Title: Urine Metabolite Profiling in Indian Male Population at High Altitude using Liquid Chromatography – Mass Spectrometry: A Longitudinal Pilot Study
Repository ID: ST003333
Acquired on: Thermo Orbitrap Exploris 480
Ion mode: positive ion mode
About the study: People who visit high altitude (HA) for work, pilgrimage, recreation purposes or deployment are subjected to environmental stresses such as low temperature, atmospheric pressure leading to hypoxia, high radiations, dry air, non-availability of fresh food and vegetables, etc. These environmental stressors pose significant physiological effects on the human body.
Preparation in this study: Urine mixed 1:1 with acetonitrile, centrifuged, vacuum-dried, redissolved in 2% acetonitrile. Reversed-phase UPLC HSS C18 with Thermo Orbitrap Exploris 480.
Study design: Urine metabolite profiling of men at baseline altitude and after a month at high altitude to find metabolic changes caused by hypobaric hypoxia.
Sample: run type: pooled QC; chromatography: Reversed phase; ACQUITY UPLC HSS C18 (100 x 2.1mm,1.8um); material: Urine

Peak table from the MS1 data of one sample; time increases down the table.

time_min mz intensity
3.82 170.0815 2.0e6
3.84 233.1580 1.5e7
3.84 295.0864 1.0e7
3.84 389.2025 3.5e6
3.84 152.1071 3.4e6
3.84 139.1232 3.3e6
3.84 322.1689 2.3e6
3.85 184.0607 1.1e7
3.85 496.1670 4.0e6
3.85 236.0955 3.7e6
3.85 718.2834 3.5e6
3.85 231.0842 3.4e6
3.85 254.1603 2.8e6
3.85 610.2838 2.4e6
3.85 222.1129 2.0e6
3.85 379.1241 1.9e6
3.87 696.3183 5.0e6
3.87 312.1018 4.8e6
3.87 173.0810 4.4e6
3.87 209.1023 2.4e6
3.89 558.2526 7.5e6
3.89 218.0427 5.4e6
3.89 423.1867 4.6e6
3.89 254.1140 3.0e6
3.89 789.3444 2.5e6
3.90 288.1446 7.3e6
3.90 361.1725 5.2e6
3.90 213.1237 4.3e6
3.90 440.2140 3.9e6
3.90 233.1519 2.9e6
3.92 549.2475 7.3e6
3.92 223.1081 6.3e6
3.92 553.1675 3.7e6
3.92 223.0999 3.6e6
3.92 138.0552 3.0e6
3.92 207.0511 2.9e6
3.92 260.0591 2.8e6
3.92 189.1025 2.3e6
3.92 556.1816 2.1e6
3.92 276.1082 1.9e6
